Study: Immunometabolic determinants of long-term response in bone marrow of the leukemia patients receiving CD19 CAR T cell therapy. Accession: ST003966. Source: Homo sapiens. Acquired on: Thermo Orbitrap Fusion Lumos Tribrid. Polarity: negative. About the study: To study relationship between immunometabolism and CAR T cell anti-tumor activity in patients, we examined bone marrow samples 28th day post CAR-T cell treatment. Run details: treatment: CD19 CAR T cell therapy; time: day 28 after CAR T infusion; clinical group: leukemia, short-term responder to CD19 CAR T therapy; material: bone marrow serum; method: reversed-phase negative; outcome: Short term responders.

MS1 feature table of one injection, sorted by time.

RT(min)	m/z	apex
12.72	675.0463	5.8e5
12.73	595.4952	4.7e5
12.73	705.0221	4.4e5
12.75	633.0364	1.1e6
12.75	591.0289	6.3e5
12.75	311.0136	4.3e5
12.75	587.0362	3.8e5
12.75	212.9976	3.8e5
12.76	647.0514	6.3e5
12.76	369.0354	3.4e5
12.77	309.1743	3.7e5
12.78	665.0421	7.4e5
12.78	268.9853	7.0e5
12.78	697.0447	5.3e5
12.78	725.0417	4.4e5
12.78	128.9968	4.2e5
12.78	431.0333	3.8e5
12.78	306.9828	3.6e5
12.79	379.0203	4.3e5
12.79	573.0382	4.1e5
12.80	515.0338	3.7e5
12.82	593.0257	6.0e5
12.82	571.0414	4.9e5
12.82	681.0384	4.4e5
12.82	657.0559	3.7e5
12.84	218.9885	8.6e5
12.84	567.0085	8.4e5
12.84	422.9898	6.8e5
12.85	511.0028	1.2e6
12.85	424.9871	9.7e5
12.85	395.1897	8.6e5
12.85	486.9837	8.4e5
12.85	579.0093	7.1e5
12.86	526.9969	8.1e5
12.86	521.0249	6.2e5
12.86	162.9988	5.1e5
12.86	462.9843	4.8e5
12.86	254.9869	4.2e5
12.87	567.0283	1.1e6
12.87	545.0056	1.1e6
